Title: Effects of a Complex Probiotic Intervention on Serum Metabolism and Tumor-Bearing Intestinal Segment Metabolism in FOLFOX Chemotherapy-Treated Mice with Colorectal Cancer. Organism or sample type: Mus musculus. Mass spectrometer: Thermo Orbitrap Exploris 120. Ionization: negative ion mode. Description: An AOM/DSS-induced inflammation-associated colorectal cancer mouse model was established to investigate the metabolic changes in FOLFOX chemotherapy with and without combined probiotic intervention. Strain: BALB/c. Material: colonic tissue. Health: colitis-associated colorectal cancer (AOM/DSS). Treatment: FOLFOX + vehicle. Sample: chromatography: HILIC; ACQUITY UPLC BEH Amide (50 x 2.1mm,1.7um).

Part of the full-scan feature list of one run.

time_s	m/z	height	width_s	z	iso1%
52	130.022	2.0e5	22	-	-
52	72.009	1.9e5	39	-	-
52	695.268	1.8e5	5	-	-
52	967.548	1.8e5	3	-	-
52	121.999	1.8e5	3	-	-
52	288.928	1.7e5	23	-	-
52	393.028	1.6e5	3	-	-
52	467.937	1.4e5	3	-	-
52	483.910	1.2e5	3	-	-
52	270.046	1.2e5	7	-	-
52	297.152	1.2e5	28	-	-
52	447.204	8.9e4	4	-	-
52	671.302	6.8e4	11	-	-
53	568.248	1.0e6	7	1	25
53	565.274	9.0e5	7	1	29
53	584.222	7.4e5	7	1	27
53	481.256	5.3e5	6	1	30
53	256.019	3.7e5	21	-	-
53	669.200	2.0e5	8	-	-
53	331.053	1.9e5	7	-	-
53	298.077	1.2e5	23	-	-
53	583.196	1.2e5	5	-	-
53	679.270	9.2e4	5	-	-
53	273.980	7.2e4	12	-	-
53	541.229	7.0e4	4	-	-
53	271.075	2.4e5	4	-	-
53	593.271	2.0e5	13	-	-
53	383.093	1.3e5	12	-	-
53	505.254	1.2e5	6	-	-
53	685.173	1.0e5	4	-	-
53	375.179	9.3e4	5	-	-
53	398.024	9.1e4	9	-	-
53	233.154	7.9e4	11	-	-
54	290.944	3.0e5	18	-	-
54	265.055	1.9e5	12	-	-
54	653.225	1.2e5	7	-	-
54	87.011	1.1e5	9	-	-
54	595.288	1.1e5	22	-	-
54	308.098	1.1e5	4	-	-
54	312.002	8.0e4	3	-	-
